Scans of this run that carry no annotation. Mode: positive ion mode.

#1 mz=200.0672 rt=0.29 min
mass:
200.0667; 182.1186; 142.0425; 141.0695; 141.0220; 140.9935; 140.9178; 140.0663; 120.9531; 113.0189
Abund:
100; 1; 1; 2; 1; 24; 2; 28; 1; 1

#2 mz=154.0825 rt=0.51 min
mass:
154.0824; 137.0468; 132.9564; 131.9468; 111.9846; 110.0337; 110.0131; 109.9856; 109.0684; 98.0116
Abund:
100; 14; 36; 13; 24; 13; 20; 18; 13; 16

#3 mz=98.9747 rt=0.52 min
mass:
99.1105; 99.0396; 98.9750; 97.9892
Abund:
6; 13; 100; 7

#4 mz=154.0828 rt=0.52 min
mass:
154.0853; 136.0375; 135.0761; 134.9442; 132.9594; 119.0157; 116.9778; 113.9652; 110.0345; 82.0470
Abund:
100; 20; 10; 12; 30; 15; 10; 10; 16; 13

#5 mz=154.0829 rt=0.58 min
mass:
154.0813; 142.9546; 140.9595; 132.9561; 129.9758; 114.9465; 111.9849; 110.0022; 105.0221; 93.0651
Abund:
100; 26; 13; 20; 7; 10; 24; 10; 7; 10

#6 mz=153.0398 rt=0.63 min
mass:
153.0412; 148.9700; 144.0659; 140.0316; 136.0385; 136.0122; 135.0328; 129.0280; 112.0057; 84.9573
Abund:
100; 13; 14; 14; 10; 28; 11; 16; 12; 13

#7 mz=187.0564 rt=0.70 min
mass:
187.0584; 158.0094; 144.9783; 139.9990; 134.9935; 128.9858; 116.9873; 110.9629; 98.9763; 84.9602
Abund:
64; 34; 15; 25; 19; 18; 27; 18; 100; 19

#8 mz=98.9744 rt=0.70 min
mass:
98.9758; 97.9705
Abund:
100; 10

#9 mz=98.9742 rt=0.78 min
mass:
98.9757; 98.0175
Abund:
100; 4

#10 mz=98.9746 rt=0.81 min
mass:
98.9737; 97.9666
Abund:
100; 7

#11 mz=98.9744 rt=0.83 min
mass:
98.9742; 97.9676
Abund:
100; 4

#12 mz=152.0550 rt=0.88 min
mass:
152.0559; 140.0249; 137.0442; 136.0353; 135.0283; 134.9418; 133.0283; 128.9873; 127.0157; 91.0530
Abund:
100; 14; 9; 9; 21; 8; 9; 12; 8; 11

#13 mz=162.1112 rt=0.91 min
mass:
162.1099; 133.9750; 120.0804; 119.0136; 116.0665; 114.9671; 114.1018; 98.9750; 98.0176; 81.9807
Abund:
100; 11; 6; 5; 9; 5; 6; 10; 5; 8

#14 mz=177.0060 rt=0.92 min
mass:
177.0090; 160.0755; 158.9935; 140.9814; 134.9992; 133.0850; 125.9807; 117.0572; 116.9847; 98.9754
Abund:
62; 100; 37; 14; 16; 15; 14; 21; 14; 100

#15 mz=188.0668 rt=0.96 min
mass:
188.0656; 163.9663; 155.0099; 130.9659; 128.9879; 121.0511; 116.9824; 110.0581; 98.9734; 86.0978
Abund:
100; 9; 11; 11; 10; 8; 21; 9; 35; 23

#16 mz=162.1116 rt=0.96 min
mass:
162.1129; 144.9849; 133.1003; 116.9372; 110.9986; 102.9651; 101.0628; 98.9737; 85.0291; 84.9580
Abund:
100; 26; 8; 7; 5; 14; 7; 24; 8; 5

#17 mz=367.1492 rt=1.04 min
mass:
367.1486; 253.0200; 247.1064; 235.0153; 230.0846; 184.0750; 182.0555; 138.0498; 137.0431; 130.0653
Abund:
100; 17; 22; 21; 12; 15; 13; 14; 13; 22

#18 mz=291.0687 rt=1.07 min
mass:
291.0717; 247.0482; 207.0153; 200.0888; 190.8686; 185.1315; 160.0289; 159.0262; 157.0047; 118.0818
Abund:
58; 8; 11; 15; 8; 10; 10; 100; 8; 9

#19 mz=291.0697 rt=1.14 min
mass:
291.0704; 246.0133; 218.9460; 207.0222; 204.0358; 200.0818; 195.8739; 160.0249; 159.0274; 157.0246
Abund:
54; 9; 7; 8; 12; 17; 9; 7; 100; 8

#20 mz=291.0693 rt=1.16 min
mass:
188.9834; 171.9659; 166.0823; 160.0255; 159.0264; 143.0862; 139.9729; 138.0420; 130.9626; 120.0749
Abund:
9; 8; 7; 12; 100; 8; 7; 8; 7; 8

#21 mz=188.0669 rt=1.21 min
mass:
188.0665; 161.0079; 147.1127; 143.0025; 132.0984; 116.9852; 100.9958; 98.9734; 86.0986; 83.0459
Abund:
100; 8; 4; 9; 7; 3; 5; 21; 6; 3

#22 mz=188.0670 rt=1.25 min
mass:
188.0678; 164.0375; 145.0045; 143.1110; 142.9987; 142.0100; 132.0987; 104.0515; 98.9733; 97.0638
Abund:
100; 7; 7; 6; 10; 6; 10; 5; 10; 7

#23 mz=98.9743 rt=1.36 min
mass:
98.9743; 97.9680
Abund:
100; 4

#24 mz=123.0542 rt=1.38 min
mass:
123.0536; 122.9993; 122.0937; 122.0555
Abund:
100; 6; 5; 18

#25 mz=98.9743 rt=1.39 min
mass:
98.9746; 97.9696
Abund:
100; 2

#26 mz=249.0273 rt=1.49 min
mass:
224.9959; 207.0200; 189.0072; 188.0342; 187.0885; 180.9838; 161.0097; 157.9786; 98.9760; 81.0310
Abund:
18; 49; 100; 15; 15; 16; 26; 20; 26; 17

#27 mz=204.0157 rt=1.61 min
mass:
199.0100; 195.0119; 177.0059; 176.9816; 163.0198; 159.0011; 158.9709; 145.0056; 140.0052; 98.9745
Abund:
18; 39; 20; 52; 21; 22; 34; 34; 39; 100

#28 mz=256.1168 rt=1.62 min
mass:
256.1198; 196.0524; 174.9907; 173.9832; 166.0121; 155.9729; 153.9789; 150.9666; 142.9527; 85.0273
Abund:
31; 11; 9; 38; 9; 100; 11; 10; 17; 22

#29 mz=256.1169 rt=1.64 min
mass:
256.1165; 239.1478; 215.9991; 212.9670; 197.0005; 174.9678; 173.9864; 155.9753; 132.9554; 85.0273
Abund:
26; 16; 19; 18; 17; 21; 61; 100; 23; 21

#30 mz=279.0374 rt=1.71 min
mass:
219.0121; 207.0182; 195.0189; 194.9805; 188.9286; 177.0058; 158.9972; 149.0226; 135.9268; 98.9727
Abund:
30; 35; 25; 20; 16; 58; 100; 27; 13; 46

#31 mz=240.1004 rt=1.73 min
mass:
240.1017; 198.9575; 197.9807; 196.9937; 177.0082; 159.0620; 151.0319; 130.9592; 117.0746; 89.0623
Abund:
100; 7; 6; 12; 13; 7; 6; 7; 6; 11

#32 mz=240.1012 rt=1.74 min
mass:
240.1006; 229.9620; 228.9871; 216.9787; 204.0743; 195.0180; 184.9902; 178.9655; 153.9883; 106.9877
Abund:
100; 5; 7; 6; 6; 11; 5; 7; 5; 6

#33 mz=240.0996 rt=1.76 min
mass:
240.0986; 212.0989; 200.0061; 195.0190; 188.9573; 162.9533; 144.0519; 136.9535; 102.9713; 98.9749
Abund:
100; 9; 8; 8; 10; 9; 8; 10; 12; 19

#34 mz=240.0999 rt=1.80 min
mass:
240.0995; 235.0147; 219.0891; 181.9870; 178.9585; 177.0104; 158.0106; 155.9653; 149.0993; 145.9871
Abund:
100; 10; 11; 10; 10; 30; 12; 22; 9; 11

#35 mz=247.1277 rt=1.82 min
mass:
247.1294; 218.0306; 207.0131; 204.9849; 195.0194; 189.0051; 158.9957; 140.0031; 136.0612; 98.9736
Abund:
100; 28; 56; 22; 33; 20; 49; 22; 22; 55

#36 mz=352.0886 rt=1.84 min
mass:
332.0613; 272.9310; 234.1032; 232.0461; 136.0610; 127.0503; 124.9906; 112.0496; 97.0273; 84.0455
Abund:
12; 10; 8; 14; 8; 9; 14; 100; 45; 8

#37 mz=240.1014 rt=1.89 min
mass:
240.1001; 167.0769; 158.9984; 141.0894; 141.0748; 131.0061; 116.9894; 115.0584; 101.1049; 98.9725
Abund:
100; 4; 10; 5; 6; 5; 9; 6; 5; 10

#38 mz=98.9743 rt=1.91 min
mass:
98.9745; 98.0611
Abund:
100; 4

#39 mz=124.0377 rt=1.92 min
mass:
124.0381; 97.0741; 84.9544
Abund:
100; 9; 14

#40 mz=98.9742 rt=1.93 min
mass:
98.9748; 98.9471; 98.0581
Abund:
100; 3; 3

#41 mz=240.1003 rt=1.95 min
mass:
240.1011; 172.1909; 167.0705; 161.0062; 155.9759; 149.0028; 140.0062; 125.9693; 114.0460; 98.9738
Abund:
100; 5; 5; 4; 6; 5; 5; 5; 4; 7

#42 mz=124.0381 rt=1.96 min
mass:
124.0392; 78.0336
Abund:
100; 14

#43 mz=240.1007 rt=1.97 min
mass:
240.1009; 230.0812; 200.0077; 196.1123; 195.0130; 182.0830; 177.0087; 158.9951; 155.9653; 98.9741
Abund:
100; 6; 5; 7; 5; 4; 5; 6; 4; 10

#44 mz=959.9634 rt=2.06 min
mass:
959.9706; 957.9960; 957.0074; 922.0013; 794.8176; 703.8024; 698.6338; 678.8571; 530.5945; 459.1413
Abund:
100; 30; 13; 20; 13; 11; 16; 11; 15; 11

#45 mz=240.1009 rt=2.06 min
mass:
240.1008; 222.9853; 217.0039; 198.9403; 195.0270; 178.9893; 177.0065; 147.0008; 140.0046; 98.9715
Abund:
100; 7; 14; 7; 7; 7; 26; 11; 6; 6

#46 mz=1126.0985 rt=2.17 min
mass:
923.0340; 922.0082; 790.0007; 565.9633; 227.0774; 206.0989; 205.0973; 188.0694; 146.0583; 132.0759
Abund:
6; 33; 7; 4; 4; 16; 100; 71; 8; 3

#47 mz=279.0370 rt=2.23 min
mass:
237.0242; 236.9461; 232.0553; 218.9304; 195.0154; 189.0014; 177.0058; 165.0537; 158.9961; 98.9730
Abund:
29; 15; 16; 21; 38; 15; 100; 15; 48; 46

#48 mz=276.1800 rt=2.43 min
mass:
276.1779; 204.9671; 177.0037; 174.9727; 173.9870; 155.9730; 150.9704; 142.9998; 98.9743; 85.0265
Abund:
100; 10; 13; 13; 15; 26; 10; 12; 33; 16

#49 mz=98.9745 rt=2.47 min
mass:
98.9734
Abund:
100

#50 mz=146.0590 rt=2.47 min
mass:
146.0614; 141.0118; 134.9974; 123.0056; 118.0632; 116.9844; 112.0853; 99.9775; 98.9742; 84.9605
Abund:
60; 10; 16; 8; 56; 33; 10; 18; 100; 24

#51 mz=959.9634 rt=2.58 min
mass:
959.9718; 957.9825; 876.8496; 666.7979; 609.7949; 551.3820; 503.9049; 451.5023; 435.0192; 166.0721
Abund:
100; 18; 18; 13; 11; 13; 13; 11; 13; 12

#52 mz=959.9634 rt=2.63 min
mass:
959.9630; 957.9059; 837.9691; 825.9784; 765.4910; 706.4795; 509.7928; 476.8383; 369.8360; 364.9580
Abund:
100; 18; 20; 19; 16; 17; 12; 11; 16; 13

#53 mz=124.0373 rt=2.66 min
mass:
124.0385; 119.0215; 114.9945; 106.0279; 84.9614
Abund:
100; 11; 8; 16; 10

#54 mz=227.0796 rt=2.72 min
mass:
227.0756; 208.1429; 183.0976; 181.0498; 160.0171; 140.0027; 125.9710; 116.0717; 86.9997; 86.0943
Abund:
100; 10; 7; 8; 9; 12; 11; 14; 8; 11

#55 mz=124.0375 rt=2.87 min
mass:
124.0384; 80.0480; 79.0539
Abund:
100; 5; 10

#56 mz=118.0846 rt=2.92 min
mass:
118.0878; 98.9760; 94.9723
Abund:
100; 22; 12

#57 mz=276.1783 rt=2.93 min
mass:
276.1818; 233.0289; 217.1117; 216.0455; 195.0125; 191.9683; 155.9696; 128.9840; 103.0378; 85.0269
Abund:
100; 14; 19; 19; 21; 19; 28; 14; 14; 33

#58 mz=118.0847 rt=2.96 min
mass:
118.0854; 116.0346; 98.9758; 98.9603; 98.0749
Abund:
100; 12; 22; 9; 13

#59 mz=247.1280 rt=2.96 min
mass:
247.1266; 224.1160; 207.0137; 182.9651; 177.0043; 164.9614; 158.0150; 139.9997; 136.0620; 132.1044
Abund:
100; 23; 23; 24; 40; 25; 19; 27; 32; 37

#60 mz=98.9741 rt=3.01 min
mass:
98.9733; 96.0077; 87.0040
Abund:
100; 5; 9

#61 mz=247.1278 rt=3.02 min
mass:
247.1299; 223.0244; 207.0135; 201.1219; 195.0159; 158.9921; 136.9305; 132.1009; 98.9737; 86.0983
Abund:
100; 12; 13; 57; 13; 12; 24; 25; 18; 16

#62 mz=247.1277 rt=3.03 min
mass:
247.1284; 237.0428; 229.1195; 212.0793; 201.1202; 188.9988; 158.9980; 130.9978; 98.9731; 86.0944
Abund:
100; 12; 13; 10; 30; 12; 16; 9; 16; 38

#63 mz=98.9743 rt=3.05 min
mass:
98.9743; 89.5068; 87.5071; 77.9982
Abund:
100; 6; 8; 8

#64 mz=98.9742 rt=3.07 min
mass:
98.9736; 87.0016; 77.9977
Abund:
100; 7; 4

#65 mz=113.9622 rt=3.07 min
mass:
113.9611; 100.9899; 100.9418
Abund:
100; 23; 92

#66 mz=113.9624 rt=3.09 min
mass:
113.9616; 90.9443
Abund:
100; 27

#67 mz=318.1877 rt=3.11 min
mass:
318.1891; 316.1763; 306.1988; 306.1643; 280.1139; 187.0688; 146.0271; 130.0469; 116.0712; 115.0754
Abund:
100; 8; 8; 7; 7; 7; 6; 12; 10; 7

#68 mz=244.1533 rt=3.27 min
mass:
244.1547; 195.0925; 185.0811; 175.1162; 162.9901; 155.9739; 144.1033; 140.0000; 101.0570; 85.0270
Abund:
100; 8; 27; 12; 10; 6; 12; 10; 10; 33

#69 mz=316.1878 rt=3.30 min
mass:
316.1837; 307.1582; 293.1757; 292.8444; 189.1036; 169.1308; 155.0869; 129.0994; 110.0722; 101.0698
Abund:
100; 21; 51; 49; 27; 23; 31; 28; 30; 23

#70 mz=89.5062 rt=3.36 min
mass:
87.0040; 82.9930; 78.5002; 77.9991
Abund:
100; 21; 17; 19

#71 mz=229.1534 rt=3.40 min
mass:
211.1171; 207.0153; 189.0042; 174.9686; 127.0741; 116.9829; 116.0695; 116.0498; 98.9767; 86.0978
Abund:
16; 15; 13; 16; 14; 15; 100; 19; 30; 48

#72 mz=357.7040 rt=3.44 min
mass:
353.1778; 340.1957; 298.0929; 296.1296; 255.1151; 185.1650; 155.0807; 136.0614; 131.0881; 86.0978
Abund:
38; 43; 86; 40; 38; 43; 61; 100; 32; 34

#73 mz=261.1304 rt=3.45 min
mass:
261.1300; 255.0469; 240.0184; 219.0239; 195.0171; 188.0679; 177.0052; 170.0542; 159.0017; 140.0008
Abund:
100; 6; 8; 14; 9; 8; 17; 7; 14; 11

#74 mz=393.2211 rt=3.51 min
mass:
393.2177; 357.2029; 232.0744; 215.1377; 213.1231; 187.1416; 136.0646; 129.1008; 120.0757; 86.0963
Abund:
53; 90; 60; 58; 57; 63; 100; 88; 71; 60

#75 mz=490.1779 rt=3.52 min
mass:
490.1776; 488.2496; 462.1835; 393.1277; 377.0941; 355.0743; 292.1269; 290.1145; 167.0840; 126.0346
Abund:
100; 17; 14; 9; 20; 10; 13; 25; 11; 19

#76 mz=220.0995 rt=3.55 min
mass:
220.1002; 187.1165; 176.9873; 174.0592; 158.9966; 148.0428; 134.0252; 128.9786; 102.0893; 98.9746
Abund:
100; 15; 10; 14; 11; 34; 8; 9; 9; 17

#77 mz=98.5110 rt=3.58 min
mass:
87.0024; 77.9979
Abund:
50; 100

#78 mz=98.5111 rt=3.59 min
mass:
87.0004; 82.9952
Abund:
100; 64

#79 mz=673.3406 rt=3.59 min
mass:
673.3406; 671.3646; 670.3441; 471.2694; 470.2590; 218.1229; 217.1174; 168.0581; 155.0802; 127.0839
Abund:
100; 8; 9; 10; 35; 8; 85; 7; 19; 9

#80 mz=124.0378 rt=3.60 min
mass:
124.0379; 122.0127; 115.9577; 113.9645; 99.9469; 81.0513; 80.0490
Abund:
100; 5; 4; 8; 3; 7; 13

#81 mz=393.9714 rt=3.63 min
mass:
393.9677; 340.6897; 303.2148; 215.1386; 188.1457; 187.1427; 171.1109; 136.0607; 129.0995; 86.0954
Abund:
10; 10; 6; 37; 11; 100; 6; 8; 11; 10

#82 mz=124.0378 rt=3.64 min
mass:
124.0387; 121.0247; 113.9626; 106.0331; 99.9490; 80.0484; 78.0341
Abund:
100; 8; 15; 11; 6; 6; 6

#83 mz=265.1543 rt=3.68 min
mass:
265.1550; 263.1408; 245.0296; 230.0940; 207.0645; 166.0873; 129.1066; 120.0774; 116.0686; 85.0282
Abund:
100; 9; 16; 10; 15; 51; 9; 11; 8; 12

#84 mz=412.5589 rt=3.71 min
mass:
410.2247; 408.7873; 397.0189; 355.1739; 339.1554; 335.0306; 221.1047; 154.9427; 136.0618; 110.0691
Abund:
29; 19; 17; 19; 20; 18; 25; 17; 100; 50

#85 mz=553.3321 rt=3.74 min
mass:
553.3322; 551.7805; 526.9927; 343.2382; 308.1593; 211.1416; 183.1489; 169.1354; 147.1126; 129.1002
Abund:
100; 9; 7; 7; 6; 6; 7; 11; 5; 7

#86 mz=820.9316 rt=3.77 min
mass:
820.9323; 817.3824; 681.8926; 630.2515; 578.2810; 295.2534; 286.1375; 240.1371; 195.0740; 129.0930
Abund:
100; 26; 41; 25; 24; 28; 30; 28; 28; 28

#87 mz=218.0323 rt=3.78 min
mass:
209.0851; 200.0340; 200.0189; 181.9464; 177.0090; 173.1038; 116.9877; 116.9744; 110.0678; 98.9783
Abund:
30; 37; 27; 35; 100; 34; 31; 30; 36; 59

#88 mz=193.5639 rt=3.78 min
mass:
192.0218; 190.0233; 186.0717; 182.0535; 167.0379; 165.0989; 147.9257; 147.1130; 147.0015; 135.0446
Abund:
62; 100; 96; 60; 67; 73; 56; 73; 62; 100

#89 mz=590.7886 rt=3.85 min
mass:
590.7883; 588.2570; 374.2076; 373.2050; 346.1242; 226.1540; 217.0816; 201.1218; 173.1273; 143.0794
Abund:
100; 17; 12; 42; 14; 16; 13; 20; 40; 13

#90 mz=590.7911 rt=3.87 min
mass:
590.7922; 587.9669; 587.8148; 375.1923; 373.1985; 265.1187; 226.1551; 213.1218; 201.1249; 173.1298
Abund:
100; 23; 26; 21; 36; 23; 23; 28; 24; 27

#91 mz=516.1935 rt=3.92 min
mass:
516.1940; 514.2148; 513.7784; 513.5576; 513.2703; 375.1182; 240.1393; 183.1489; 129.1010; 96.0821
Abund:
100; 12; 12; 20; 13; 11; 11; 16; 13; 11

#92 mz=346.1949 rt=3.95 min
mass:
268.1013; 241.0992; 229.1129; 215.1010; 211.1839; 201.1210; 187.1086; 159.0909; 130.0656; 86.0938
Abund:
33; 32; 51; 87; 31; 40; 100; 36; 42; 58

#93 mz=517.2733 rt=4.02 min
mass:
517.2769; 515.6176; 515.3244; 515.2841; 515.1475; 498.4929; 425.1710; 249.1647; 129.0992; 120.0783
Abund:
100; 9; 9; 17; 10; 13; 10; 9; 17; 12

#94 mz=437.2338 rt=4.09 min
mass:
437.2340; 435.1662; 394.2376; 309.1496; 220.1107; 195.0887; 136.0862; 129.0975; 120.0799; 86.0952
Abund:
100; 5; 8; 4; 7; 4; 5; 4; 9; 6

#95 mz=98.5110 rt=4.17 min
mass:
98.5108; 96.0130; 87.0035; 78.4985
Abund:
100; 49; 82; 45

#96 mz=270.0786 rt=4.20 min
mass:
270.0782; 224.0380; 191.1262; 190.1213; 174.0888; 173.0933; 168.0734; 148.0689; 133.0500; 131.0499
Abund:
78; 7; 13; 100; 17; 8; 6; 6; 8; 8

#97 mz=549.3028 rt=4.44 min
mass:
549.3059; 546.8145; 531.5114; 417.2478; 373.1388; 318.1813; 232.1244; 143.1161; 133.0607; 120.0810
Abund:
100; 15; 16; 41; 14; 33; 29; 21; 25; 43

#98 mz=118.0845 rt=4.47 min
mass:
118.0838; 116.0577; 115.0519; 104.0329; 92.0521; 80.0060
Abund:
100; 6; 12; 11; 9; 14

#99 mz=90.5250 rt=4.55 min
mass:
88.0234; 87.0019; 82.9922; 79.0018
Abund:
15; 100; 23; 16

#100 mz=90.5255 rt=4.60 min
mass:
88.0210; 87.9808; 87.9471; 87.0025; 82.9982; 79.0164; 77.9991
Abund:
16; 7; 4; 100; 10; 12; 45

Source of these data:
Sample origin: Mus musculus
Mass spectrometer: maXis
Data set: CalTech murine model autism study
Keywords: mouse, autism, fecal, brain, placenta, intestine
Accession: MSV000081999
